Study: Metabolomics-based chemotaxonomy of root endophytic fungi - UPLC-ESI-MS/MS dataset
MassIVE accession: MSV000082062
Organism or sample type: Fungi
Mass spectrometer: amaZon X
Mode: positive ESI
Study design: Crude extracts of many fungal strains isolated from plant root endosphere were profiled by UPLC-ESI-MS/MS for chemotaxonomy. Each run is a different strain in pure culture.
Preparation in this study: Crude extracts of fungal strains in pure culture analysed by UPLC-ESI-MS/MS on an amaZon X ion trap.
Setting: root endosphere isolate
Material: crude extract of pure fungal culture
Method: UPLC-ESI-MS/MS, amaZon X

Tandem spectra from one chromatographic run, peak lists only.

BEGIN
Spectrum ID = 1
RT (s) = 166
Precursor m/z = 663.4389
mz | rel. int.
:--- | :---
336.079 | 10
470.741 | 8
486.303 | 11
495.063 | 9
495.277 | 12
495.750 | 9
496.219 | 43
549.204 | 11
551.263 | 68
552.187 | 32
552.398 | 15
599.891 | 21
607.036 | 8
607.290 | 100
608.373 | 29
608.967 | 10
617.647 | 8
644.774 | 9
END

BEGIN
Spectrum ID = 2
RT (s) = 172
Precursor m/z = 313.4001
mz | rel. int.
:--- | :---
109.052 | 34
123.035 | 38
140.959 | 59
183.053 | 81
187.084 | 41
199.084 | 34
199.991 | 83
218.991 | 45
239.016 | 63
239.241 | 38
242.096 | 45
254.085 | 44
257.101 | 90
269.336 | 36
271.022 | 38
275.991 | 90
287.316 | 19
295.160 | 100
END

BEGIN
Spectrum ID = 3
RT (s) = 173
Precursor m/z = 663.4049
mz | rel. int.
:--- | :---
300.897 | 17
334.222 | 17
336.147 | 14
390.251 | 19
490.183 | 21
495.210 | 66
495.357 | 17
496.192 | 32
497.268 | 17
549.156 | 22
551.239 | 96
552.288 | 59
553.359 | 16
607.284 | 100
607.512 | 31
608.315 | 56
625.962 | 13
643.509 | 13
END

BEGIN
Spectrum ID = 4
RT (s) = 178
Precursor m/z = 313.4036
mz | rel. int.
:--- | :---
123.091 | 33
132.991 | 64
149.178 | 21
154.112 | 10
189.020 | 21
201.115 | 16
211.050 | 6
239.080 | 8
243.147 | 100
245.206 | 38
251.021 | 48
254.177 | 61
256.086 | 71
257.178 | 56
294.209 | 100
296.265 | 35
296.936 | 47
298.959 | 21
END

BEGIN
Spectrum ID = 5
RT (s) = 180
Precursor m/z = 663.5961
mz | rel. int.
:--- | :---
236.115 | 11
336.102 | 8
337.160 | 12
494.838 | 11
496.317 | 11
549.122 | 10
551.247 | 91
552.252 | 35
587.884 | 12
607.335 | 100
608.323 | 15
624.835 | 8
628.952 | 10
640.429 | 10
643.630 | 7
646.360 | 12
646.780 | 8
649.649 | 9
END

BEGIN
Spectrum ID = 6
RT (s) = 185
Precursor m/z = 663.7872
mz | rel. int.
:--- | :---
335.991 | 8
482.116 | 6
495.260 | 39
496.194 | 10
497.241 | 8
534.232 | 6
549.124 | 6
551.238 | 61
551.526 | 7
552.254 | 23
552.642 | 8
553.192 | 12
599.075 | 12
599.872 | 8
607.297 | 100
608.315 | 30
617.116 | 6
626.800 | 9
END

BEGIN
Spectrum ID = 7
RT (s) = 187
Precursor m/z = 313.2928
mz | rel. int.
:--- | :---
109.139 | 36
137.178 | 33
151.026 | 63
159.022 | 61
166.990 | 48
177.050 | 57
189.022 | 100
211.084 | 35
224.084 | 30
224.991 | 59
251.991 | 61
252.959 | 32
255.984 | 56
259.179 | 38
270.272 | 43
291.303 | 53
294.052 | 40
295.272 | 62
END

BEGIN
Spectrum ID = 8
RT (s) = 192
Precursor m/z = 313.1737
mz | rel. int.
:--- | :---
109.100 | 43
137.168 | 36
143.115 | 47
168.989 | 25
191.022 | 36
219.084 | 54
223.147 | 20
225.240 | 62
237.209 | 73
251.178 | 61
266.178 | 76
276.116 | 62
279.084 | 56
284.334 | 66
295.053 | 65
295.239 | 100
296.809 | 35
297.309 | 51
END

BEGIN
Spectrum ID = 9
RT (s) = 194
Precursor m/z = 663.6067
mz | rel. int.
:--- | :---
495.270 | 27
496.209 | 22
520.898 | 8
551.261 | 58
551.509 | 11
552.222 | 45
591.148 | 7
598.053 | 7
602.172 | 12
607.326 | 100
607.452 | 13
608.412 | 22
609.105 | 7
615.954 | 11
643.440 | 7
645.950 | 15
646.772 | 9
652.147 | 14
END

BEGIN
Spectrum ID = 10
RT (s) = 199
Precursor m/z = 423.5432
mz | rel. int.
:--- | :---
247.241 | 54
249.803 | 45
291.959 | 36
310.115 | 100
325.959 | 23
332.146 | 26
339.772 | 26
357.835 | 43
361.147 | 26
362.015 | 75
369.022 | 30
379.118 | 34
402.747 | 21
405.180 | 59
405.466 | 40
406.154 | 95
406.682 | 22
417.962 | 40
END

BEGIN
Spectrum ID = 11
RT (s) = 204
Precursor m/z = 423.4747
mz | rel. int.
:--- | :---
248.897 | 36
277.053 | 28
300.178 | 36
310.045 | 31
340.084 | 36
379.101 | 34
380.803 | 33
381.960 | 34
389.678 | 29
396.722 | 38
397.897 | 52
404.180 | 26
404.430 | 77
405.022 | 26
405.297 | 30
406.365 | 51
407.137 | 100
407.928 | 26
END

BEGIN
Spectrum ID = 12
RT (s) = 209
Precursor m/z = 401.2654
mz | rel. int.
:--- | :---
133.093 | 100
145.020 | 22
177.092 | 24
188.960 | 28
207.053 | 31
251.096 | 29
255.115 | 12
283.323 | 11
288.084 | 24
295.143 | 36
297.209 | 20
310.928 | 18
313.078 | 32
314.220 | 19
339.140 | 24
348.147 | 15
357.191 | 94
383.184 | 25
END

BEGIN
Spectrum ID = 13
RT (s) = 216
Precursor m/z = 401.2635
mz | rel. int.
:--- | :---
133.037 | 100
145.030 | 33
145.961 | 16
170.959 | 11
175.053 | 13
176.963 | 32
189.091 | 31
195.040 | 37
207.103 | 14
211.147 | 11
251.080 | 24
295.088 | 17
313.114 | 41
354.240 | 13
357.167 | 30
358.399 | 12
381.702 | 12
384.179 | 13
END

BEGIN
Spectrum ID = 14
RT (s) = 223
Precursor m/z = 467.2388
mz | rel. int.
:--- | :---
260.959 | 52
295.678 | 62
331.147 | 39
332.011 | 100
334.057 | 57
336.046 | 43
348.067 | 54
393.991 | 56
405.240 | 55
405.959 | 37
408.009 | 46
422.942 | 70
433.176 | 41
437.831 | 37
447.683 | 47
449.062 | 47
449.898 | 45
465.429 | 52
END

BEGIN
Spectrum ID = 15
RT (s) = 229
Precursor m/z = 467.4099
mz | rel. int.
:--- | :---
257.924 | 24
261.178 | 12
296.178 | 26
334.148 | 66
363.145 | 27
366.084 | 16
379.155 | 20
398.714 | 21
401.209 | 14
408.178 | 14
409.234 | 21
415.116 | 19
421.277 | 13
423.236 | 100
429.960 | 17
448.164 | 13
449.145 | 24
450.368 | 39
END

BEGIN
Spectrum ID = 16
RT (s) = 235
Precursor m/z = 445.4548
mz | rel. int.
:--- | :---
133.071 | 100
145.100 | 55
176.781 | 15
177.069 | 67
189.099 | 40
195.082 | 25
206.998 | 27
215.078 | 39
221.062 | 35
239.127 | 24
251.045 | 37
295.109 | 83
339.148 | 19
357.122 | 59
383.117 | 17
401.205 | 67
427.167 | 53
428.111 | 40
END

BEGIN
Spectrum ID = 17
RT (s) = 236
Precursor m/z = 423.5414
mz | rel. int.
:--- | :---
125.084 | 26
211.118 | 30
219.959 | 30
228.089 | 32
271.209 | 22
272.242 | 25
286.084 | 30
289.867 | 36
296.071 | 25
299.160 | 54
377.873 | 30
380.992 | 28
391.084 | 46
403.085 | 61
403.966 | 100
404.198 | 26
406.125 | 67
407.136 | 34
END

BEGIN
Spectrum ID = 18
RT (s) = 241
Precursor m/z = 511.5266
mz | rel. int.
:--- | :---
291.111 | 11
302.208 | 15
305.117 | 11
317.075 | 13
334.967 | 11
361.142 | 36
379.139 | 10
405.083 | 17
423.160 | 25
442.773 | 10
449.190 | 13
450.959 | 8
466.302 | 10
467.199 | 100
468.179 | 17
492.039 | 10
492.276 | 8
494.093 | 13
END

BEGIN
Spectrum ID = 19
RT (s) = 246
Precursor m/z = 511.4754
mz | rel. int.
:--- | :---
216.960 | 16
256.749 | 19
259.053 | 15
273.998 | 20
301.022 | 15
379.218 | 35
380.149 | 17
405.179 | 31
423.065 | 19
425.305 | 14
435.210 | 15
441.272 | 15
449.115 | 13
450.022 | 22
467.155 | 100
467.408 | 23
468.112 | 28
495.116 | 15
END

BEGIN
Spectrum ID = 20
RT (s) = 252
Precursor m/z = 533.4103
mz | rel. int.
:--- | :---
177.044 | 60
188.996 | 35
195.069 | 20
207.050 | 14
215.036 | 58
221.082 | 20
239.100 | 65
251.085 | 23
283.188 | 29
295.157 | 28
327.141 | 24
339.155 | 32
383.172 | 27
401.230 | 17
427.220 | 34
445.188 | 100
489.190 | 46
515.147 | 28
END

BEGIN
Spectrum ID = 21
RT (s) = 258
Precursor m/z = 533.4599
mz | rel. int.
:--- | :---
177.039 | 49
188.997 | 32
215.045 | 22
221.001 | 36
239.116 | 25
251.073 | 13
283.122 | 56
295.169 | 23
334.120 | 71
335.136 | 14
336.208 | 14
339.141 | 52
383.103 | 43
401.262 | 12
427.088 | 12
445.203 | 22
489.222 | 100
515.212 | 27
END

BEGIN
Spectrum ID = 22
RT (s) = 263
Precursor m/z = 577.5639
mz | rel. int.
:--- | :---
177.045 | 61
215.120 | 23
239.124 | 65
251.030 | 28
279.116 | 15
283.089 | 55
295.109 | 31
308.993 | 17
327.081 | 21
339.126 | 100
427.257 | 44
445.186 | 21
489.169 | 89
491.209 | 15
500.835 | 14
515.228 | 23
533.245 | 44
559.143 | 32
END

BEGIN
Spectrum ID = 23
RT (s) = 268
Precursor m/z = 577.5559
mz | rel. int.
:--- | :---
177.052 | 38
188.931 | 20
215.111 | 33
221.070 | 33
233.144 | 18
239.072 | 49
283.120 | 29
295.145 | 57
327.248 | 22
339.123 | 41
401.283 | 23
471.163 | 18
471.927 | 18
489.192 | 43
533.268 | 100
534.262 | 20
558.119 | 26
559.194 | 23
END

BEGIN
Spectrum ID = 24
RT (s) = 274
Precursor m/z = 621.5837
mz | rel. int.
:--- | :---
189.079 | 31
221.059 | 32
239.095 | 59
250.969 | 40
283.133 | 43
295.061 | 48
327.134 | 37
361.116 | 30
371.019 | 31
383.199 | 35
427.144 | 35
445.048 | 41
445.342 | 40
533.204 | 60
553.681 | 27
576.849 | 31
577.159 | 100
603.230 | 49
END

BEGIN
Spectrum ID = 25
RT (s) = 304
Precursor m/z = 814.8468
mz | rel. int.
:--- | :---
526.068 | 12
527.204 | 5
691.217 | 6
705.991 | 5
749.178 | 5
766.004 | 8
767.181 | 4
777.145 | 4
778.026 | 6
795.113 | 7
796.062 | 7
797.364 | 100
798.363 | 21
END

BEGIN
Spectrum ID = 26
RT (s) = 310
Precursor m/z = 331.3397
mz | rel. int.
:--- | :---
111.074 | 10
220.120 | 6
243.095 | 14
253.143 | 5
265.147 | 8
273.036 | 100
274.067 | 13
292.023 | 6
313.122 | 28
313.237 | 5
314.151 | 5
315.005 | 5
327.303 | 4
END

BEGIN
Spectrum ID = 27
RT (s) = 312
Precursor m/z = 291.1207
mz | rel. int.
:--- | :---
179.032 | 15
189.037 | 19
191.071 | 12
203.013 | 13
209.169 | 10
213.019 | 14
215.028 | 30
227.087 | 8
229.085 | 10
231.093 | 31
233.122 | 19
243.214 | 6
247.006 | 11
253.066 | 6
255.152 | 57
271.119 | 82
272.026 | 12
273.136 | 100
END

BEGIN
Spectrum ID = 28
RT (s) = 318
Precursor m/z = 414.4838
mz | rel. int.
:--- | :---
143.053 | 12
157.008 | 12
325.072 | 10
335.079 | 16
343.254 | 30
352.197 | 9
353.048 | 28
354.045 | 22
355.052 | 10
371.050 | 9
378.140 | 22
383.053 | 100
395.174 | 74
396.237 | 41
397.056 | 67
397.275 | 13
398.199 | 42
399.265 | 32
END

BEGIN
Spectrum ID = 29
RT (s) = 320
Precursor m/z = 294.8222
mz | rel. int.
:--- | :---
231.122 | 17
235.093 | 87
236.127 | 14
237.085 | 100
257.030 | 5
275.115 | 19
277.117 | 6
END

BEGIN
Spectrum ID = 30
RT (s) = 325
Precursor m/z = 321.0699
mz | rel. int.
:--- | :---
163.051 | 6
207.034 | 12
257.111 | 5
277.104 | 8
285.129 | 10
301.110 | 9
303.114 | 100
304.112 | 17
END

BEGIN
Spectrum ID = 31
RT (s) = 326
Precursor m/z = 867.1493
mz | rel. int.
:--- | :---
380.329 | 5
394.254 | 5
396.371 | 4
412.317 | 31
413.320 | 11
414.415 | 6
529.041 | 4
720.383 | 100
721.384 | 47
722.419 | 36
723.399 | 7
850.507 | 18
END

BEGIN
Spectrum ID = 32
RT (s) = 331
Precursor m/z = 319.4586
mz | rel. int.
:--- | :---
217.070 | 7
231.044 | 15
255.114 | 5
257.181 | 6
265.118 | 10
267.086 | 6
283.108 | 60
284.133 | 13
301.091 | 100
302.105 | 15
END

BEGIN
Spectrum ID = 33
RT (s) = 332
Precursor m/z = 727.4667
mz | rel. int.
:--- | :---
234.866 | 21
291.972 | 73
346.003 | 23
348.156 | 21
373.025 | 64
373.998 | 35
374.964 | 23
390.000 | 100
391.011 | 92
392.017 | 73
393.002 | 65
608.995 | 29
610.107 | 27
683.164 | 28
690.143 | 44
708.107 | 84
709.187 | 42
710.044 | 24
END

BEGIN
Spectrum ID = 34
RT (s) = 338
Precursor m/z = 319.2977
mz | rel. int.
:--- | :---
163.054 | 4
231.015 | 9
257.104 | 5
265.132 | 5
283.099 | 32
284.068 | 6
299.103 | 9
301.100 | 100
302.064 | 13
END

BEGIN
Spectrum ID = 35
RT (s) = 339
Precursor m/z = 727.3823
mz | rel. int.
:--- | :---
291.933 | 11
328.023 | 10
374.052 | 13
389.963 | 17
391.035 | 10
391.996 | 15
665.153 | 9
666.154 | 12
674.179 | 10
690.070 | 37
691.090 | 16
692.048 | 18
707.147 | 12
708.144 | 100
709.235 | 73
710.167 | 42
710.303 | 11
725.375 | 25
END

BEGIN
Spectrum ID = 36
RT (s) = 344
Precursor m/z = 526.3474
mz | rel. int.
:--- | :---
351.243 | 8
352.240 | 6
377.251 | 16
378.267 | 5
395.228 | 11
419.265 | 5
420.260 | 5
436.234 | 21
437.255 | 100
438.273 | 22
439.290 | 5
446.344 | 11
455.271 | 10
490.211 | 17
491.306 | 7
508.267 | 13
509.288 | 14
END

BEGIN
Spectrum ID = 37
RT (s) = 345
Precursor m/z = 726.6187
mz | rel. int.
:--- | :---
390.055 | 10
391.064 | 12
603.106 | 10
620.134 | 11
638.104 | 16
646.157 | 21
662.135 | 10
664.130 | 64
665.102 | 17
682.191 | 11
690.157 | 22
706.165 | 12
707.181 | 14
708.173 | 100
709.219 | 85
710.180 | 14
722.438 | 22
724.395 | 16
END

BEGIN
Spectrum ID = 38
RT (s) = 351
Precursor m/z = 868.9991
mz | rel. int.
:--- | :---
398.365 | 64
399.371 | 22
560.360 | 4
706.451 | 100
707.407 | 42
708.439 | 11
722.428 | 93
723.396 | 36
724.411 | 11
END

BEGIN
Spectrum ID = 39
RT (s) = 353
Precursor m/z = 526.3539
mz | rel. int.
:--- | :---
357.031 | 13
375.023 | 8
377.189 | 26
395.239 | 10
403.212 | 10
410.149 | 11
436.238 | 15
437.213 | 100
438.205 | 22
464.119 | 10
464.952 | 9
491.201 | 11
497.085 | 9
507.189 | 24
508.091 | 49
508.303 | 10
509.099 | 16
510.166 | 14
END

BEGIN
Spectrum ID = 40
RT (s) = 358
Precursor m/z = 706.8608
mz | rel. int.
:--- | :---
380.292 | 5
398.329 | 26
399.319 | 7
560.321 | 100
561.356 | 37
END

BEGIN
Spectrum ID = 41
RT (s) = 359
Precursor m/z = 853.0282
mz | rel. int.
:--- | :---
398.334 | 22
399.305 | 9
706.406 | 100
707.395 | 44
708.418 | 13
END

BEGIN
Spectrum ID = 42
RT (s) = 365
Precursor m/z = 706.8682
mz | rel. int.
:--- | :---
380.303 | 4
398.323 | 41
399.312 | 11
560.358 | 100
561.331 | 30
562.356 | 7
END

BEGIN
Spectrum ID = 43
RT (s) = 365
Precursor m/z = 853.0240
mz | rel. int.
:--- | :---
398.316 | 21
399.304 | 8
706.406 | 100
707.397 | 50
708.396 | 10
END

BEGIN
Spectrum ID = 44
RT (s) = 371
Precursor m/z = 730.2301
mz | rel. int.
:--- | :---
374.050 | 25
375.091 | 15
391.033 | 10
392.078 | 42
393.050 | 29
394.035 | 10
395.080 | 8
648.174 | 8
684.206 | 12
685.222 | 11
692.184 | 30
693.149 | 14
694.153 | 22
709.190 | 29
710.181 | 100
711.127 | 42
712.128 | 36
713.171 | 14
END

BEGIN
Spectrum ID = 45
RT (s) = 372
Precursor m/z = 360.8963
mz | rel. int.
:--- | :---
235.114 | 4
301.010 | 12
315.121 | 100
316.096 | 15
317.090 | 9
323.055 | 9
325.081 | 7
327.109 | 4
341.070 | 80
342.062 | 17
343.134 | 50
344.173 | 10
END

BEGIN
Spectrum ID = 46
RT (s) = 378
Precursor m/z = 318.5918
mz | rel. int.
:--- | :---
175.055 | 5
189.025 | 4
231.056 | 5
241.099 | 4
243.027 | 7
255.111 | 12
259.092 | 10
265.111 | 15
277.149 | 15
281.041 | 16
283.106 | 44
299.066 | 100
300.036 | 19
301.115 | 46
END

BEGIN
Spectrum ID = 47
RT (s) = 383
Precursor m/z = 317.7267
mz | rel. int.
:--- | :---
203.050 | 10
205.047 | 6
231.045 | 49
232.046 | 10
243.081 | 6
249.059 | 19
255.145 | 8
267.051 | 62
267.992 | 8
273.099 | 7
281.096 | 22
282.068 | 5
299.073 | 100
300.078 | 31
301.074 | 4
END

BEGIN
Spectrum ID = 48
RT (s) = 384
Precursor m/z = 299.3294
mz | rel. int.
:--- | :---
187.038 | 12
203.014 | 5
212.995 | 6
215.083 | 13
217.072 | 6
225.032 | 9
229.060 | 6
231.023 | 35
239.006 | 14
241.126 | 6
243.067 | 11
253.047 | 12
255.124 | 5
257.102 | 18
263.053 | 12
271.092 | 6
281.088 | 100
282.117 | 11
END

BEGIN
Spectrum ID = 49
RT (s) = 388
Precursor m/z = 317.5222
mz | rel. int.
:--- | :---
203.071 | 6
205.038 | 10
231.019 | 28
232.063 | 4
243.039 | 6
245.035 | 6
249.045 | 14
255.122 | 9
257.029 | 7
267.048 | 33
273.110 | 5
275.033 | 5
281.084 | 19
299.101 | 100
300.066 | 16
301.090 | 7
END

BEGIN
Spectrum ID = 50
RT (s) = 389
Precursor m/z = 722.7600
mz | rel. int.
:--- | :---
372.049 | 47
388.032 | 70
389.049 | 65
390.038 | 82
391.011 | 24
608.061 | 41
633.963 | 45
635.065 | 37
636.012 | 46
660.111 | 25
678.090 | 36
680.044 | 36
686.143 | 50
688.067 | 38
704.090 | 100
704.236 | 29
705.144 | 58
706.154 | 62
END

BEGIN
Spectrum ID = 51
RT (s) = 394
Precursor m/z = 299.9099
mz | rel. int.
:--- | :---
187.031 | 12
202.993 | 6
213.084 | 6
215.064 | 22
216.961 | 5
229.078 | 5
231.021 | 21
239.065 | 12
241.080 | 7
243.063 | 15
253.032 | 12
255.059 | 5
257.056 | 13
263.048 | 11
271.064 | 13
281.059 | 100
282.074 | 20
283.107 | 12
END

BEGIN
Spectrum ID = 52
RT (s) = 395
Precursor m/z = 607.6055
mz | rel. int.
:--- | :---
393.202 | 5
476.219 | 10
589.280 | 100
590.245 | 34
591.186 | 7
END

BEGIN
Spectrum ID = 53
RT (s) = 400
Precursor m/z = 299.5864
mz | rel. int.
:--- | :---
187.033 | 19
215.047 | 5
217.088 | 6
231.050 | 30
232.032 | 5
239.093 | 8
241.059 | 12
253.059 | 9
255.083 | 5
257.085 | 9
263.055 | 14
281.080 | 100
282.072 | 20
END

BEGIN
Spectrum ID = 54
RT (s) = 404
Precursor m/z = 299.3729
mz | rel. int.
:--- | :---
187.035 | 19
215.020 | 6
217.108 | 4
225.044 | 4
230.994 | 27
239.043 | 9
241.038 | 9
243.078 | 7
253.060 | 8
255.092 | 5
257.057 | 16
263.072 | 18
281.075 | 100
282.048 | 15
END

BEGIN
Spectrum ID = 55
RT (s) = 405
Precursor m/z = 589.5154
mz | rel. int.
:--- | :---
181.152 | 10
209.081 | 18
268.076 | 9
294.131 | 5
322.158 | 100
323.176 | 14
381.248 | 19
393.181 | 63
394.112 | 7
476.197 | 5
571.267 | 4
END

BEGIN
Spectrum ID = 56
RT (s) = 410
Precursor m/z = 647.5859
mz | rel. int.
:--- | :---
500.348 | 6
506.284 | 8
557.360 | 23
558.286 | 9
559.336 | 5
575.283 | 8
585.307 | 14
586.285 | 7
601.345 | 18
602.382 | 5
603.264 | 100
604.266 | 35
611.295 | 8
619.336 | 19
620.298 | 5
629.276 | 78
630.264 | 25
631.337 | 7
END

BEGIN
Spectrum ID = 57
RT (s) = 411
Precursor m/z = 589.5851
mz | rel. int.
:--- | :---
181.103 | 10
209.098 | 20
268.133 | 13
294.125 | 4
322.136 | 100
323.093 | 19
381.198 | 21
393.198 | 82
394.211 | 13
476.199 | 4
571.224 | 5
END

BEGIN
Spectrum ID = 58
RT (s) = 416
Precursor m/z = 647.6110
mz | rel. int.
:--- | :---
500.363 | 9
557.306 | 25
558.299 | 10
575.300 | 12
585.300 | 24
586.260 | 5
601.295 | 13
602.274 | 8
603.273 | 100
604.235 | 31
605.324 | 5
611.279 | 9
619.303 | 20
620.278 | 5
629.273 | 85
630.253 | 33
631.260 | 5
END

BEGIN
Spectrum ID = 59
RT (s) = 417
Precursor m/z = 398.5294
mz | rel. int.
:--- | :---
126.142 | 20
157.088 | 100
171.119 | 25
189.147 | 21
197.036 | 21
225.106 | 26
256.148 | 20
301.069 | 19
311.073 | 36
314.158 | 21
327.256 | 24
368.307 | 21
370.226 | 25
379.078 | 41
380.236 | 31
381.105 | 44
381.383 | 22
383.293 | 45
END

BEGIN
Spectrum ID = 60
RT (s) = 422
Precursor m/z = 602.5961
mz | rel. int.
:--- | :---
377.239 | 9
395.216 | 5
437.252 | 100
438.268 | 28
439.228 | 4
455.284 | 9
522.291 | 7
566.254 | 7
584.272 | 10
END

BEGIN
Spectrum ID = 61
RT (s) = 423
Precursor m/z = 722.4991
mz | rel. int.
:--- | :---
369.974 | 11
371.982 | 18
388.025 | 27
388.994 | 31
390.014 | 18
577.999 | 14
607.035 | 11
634.050 | 36
653.098 | 14
660.085 | 23
678.119 | 36
679.093 | 13
686.105 | 32
687.060 | 15
702.068 | 11
703.208 | 31
704.117 | 100
705.130 | 59
END

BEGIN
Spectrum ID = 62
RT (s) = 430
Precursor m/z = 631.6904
mz | rel. int.
:--- | :---
405.340 | 6
433.230 | 4
490.300 | 32
491.293 | 10
500.319 | 16
501.305 | 6
518.291 | 9
532.272 | 4
585.328 | 47
586.320 | 15
587.301 | 7
603.320 | 100
604.314 | 29
605.322 | 5
613.286 | 48
614.323 | 13
END

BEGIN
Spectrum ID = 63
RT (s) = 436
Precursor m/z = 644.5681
mz | rel. int.
:--- | :---
331.224 | 7
359.274 | 7
377.219 | 4
419.267 | 100
420.295 | 29
437.266 | 5
479.267 | 48
480.186 | 11
496.258 | 18
497.295 | 10
522.261 | 8
548.313 | 14
566.284 | 10
584.265 | 92
585.295 | 30
586.342 | 9
608.281 | 7
626.223 | 8
END

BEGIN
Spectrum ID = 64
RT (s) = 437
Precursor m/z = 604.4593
mz | rel. int.
:--- | :---
290.111 | 29
322.069 | 20
407.229 | 19
426.221 | 23
444.203 | 58
462.250 | 60
482.201 | 32
490.209 | 23
491.207 | 18
508.279 | 66
509.311 | 23
526.238 | 95
527.373 | 36
544.252 | 100
568.344 | 24
585.200 | 24
586.229 | 72
587.197 | 41
END

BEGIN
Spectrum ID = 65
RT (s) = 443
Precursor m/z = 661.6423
mz | rel. int.
:--- | :---
472.299 | 4
557.331 | 9
558.329 | 5
585.288 | 35
586.279 | 13
589.410 | 4
601.292 | 16
611.287 | 12
617.329 | 100
618.294 | 35
619.266 | 7
629.307 | 63
630.285 | 21
631.271 | 5
633.326 | 13
643.280 | 24
644.284 | 11
END

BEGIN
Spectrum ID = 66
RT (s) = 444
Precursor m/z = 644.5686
mz | rel. int.
:--- | :---
417.286 | 25
419.256 | 62
420.258 | 24
477.253 | 18
479.257 | 26
504.302 | 54
505.325 | 26
528.395 | 18
584.279 | 41
585.192 | 17
599.301 | 66
600.341 | 19
617.332 | 100
618.342 | 47
625.115 | 24
626.226 | 19
627.265 | 88
628.304 | 45
END

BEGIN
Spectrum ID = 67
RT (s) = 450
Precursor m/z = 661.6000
mz | rel. int.
:--- | :---
557.329 | 7
585.272 | 34
586.294 | 8
589.313 | 4
601.304 | 14
602.360 | 6
611.262 | 9
617.287 | 100
618.278 | 28
619.293 | 8
629.267 | 57
630.264 | 19
631.261 | 5
633.300 | 10
642.200 | 5
643.290 | 27
644.235 | 7
645.341 | 11
END

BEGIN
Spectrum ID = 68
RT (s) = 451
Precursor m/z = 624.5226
mz | rel. int.
:--- | :---
419.252 | 66
420.292 | 23
437.292 | 9
438.283 | 8
448.272 | 17
449.300 | 8
500.320 | 16
507.338 | 45
508.317 | 9
518.316 | 8
536.298 | 100
537.302 | 35
588.267 | 9
589.312 | 11
605.233 | 18
606.301 | 8
607.301 | 27
608.253 | 7
END

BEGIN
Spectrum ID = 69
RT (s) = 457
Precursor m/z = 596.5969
mz | rel. int.
:--- | :---
377.305 | 5
393.213 | 6
419.238 | 46
420.252 | 12
437.289 | 21
438.303 | 5
461.295 | 5
478.328 | 6
479.251 | 100
480.210 | 29
497.308 | 31
498.246 | 10
507.258 | 13
536.362 | 11
560.340 | 10
561.353 | 5
578.231 | 18
579.257 | 10
END

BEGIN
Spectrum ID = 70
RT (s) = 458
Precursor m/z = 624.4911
mz | rel. int.
:--- | :---
419.267 | 56
420.278 | 8
437.302 | 9
448.281 | 18
477.250 | 11
507.257 | 39
508.334 | 10
536.318 | 63
537.298 | 15
547.228 | 10
565.202 | 9
569.230 | 8
587.175 | 19
588.136 | 11
589.183 | 18
605.256 | 100
606.177 | 45
607.217 | 62
END

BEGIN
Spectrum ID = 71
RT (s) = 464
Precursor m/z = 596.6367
mz | rel. int.
:--- | :---
319.207 | 9
393.279 | 5
419.246 | 71
420.272 | 18
436.213 | 18
437.258 | 26
479.269 | 100
480.217 | 23
497.283 | 26
498.241 | 6
500.326 | 7
507.269 | 6
518.323 | 10
536.276 | 41
537.314 | 21
560.312 | 13
561.277 | 8
578.284 | 18
END

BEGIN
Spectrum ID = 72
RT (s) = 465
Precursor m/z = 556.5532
mz | rel. int.
:--- | :---
242.097 | 39
282.069 | 13
283.101 | 13
314.148 | 13
358.243 | 13
378.272 | 21
379.237 | 31
396.236 | 26
414.231 | 55
442.295 | 17
478.296 | 100
479.291 | 31
496.311 | 81
497.352 | 12
520.247 | 14
521.314 | 19
538.312 | 58
539.282 | 15
END

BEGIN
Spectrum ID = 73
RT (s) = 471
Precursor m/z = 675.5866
mz | rel. int.
:--- | :---
420.301 | 6
508.291 | 9
528.358 | 6
585.324 | 39
586.282 | 13
603.307 | 8
604.358 | 5
613.359 | 14
614.389 | 8
629.342 | 20
631.309 | 100
632.331 | 43
633.269 | 5
639.373 | 6
647.375 | 18
657.299 | 81
658.327 | 36
659.288 | 9
END

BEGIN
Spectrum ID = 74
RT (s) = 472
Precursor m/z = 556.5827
mz | rel. int.
:--- | :---
242.093 | 19
396.353 | 46
398.260 | 34
399.205 | 20
414.208 | 71
421.089 | 19
442.331 | 41
460.308 | 57
478.301 | 97
479.207 | 22
495.307 | 20
496.280 | 84
497.286 | 32
520.262 | 45
521.204 | 23
537.189 | 61
538.289 | 100
539.204 | 56
END
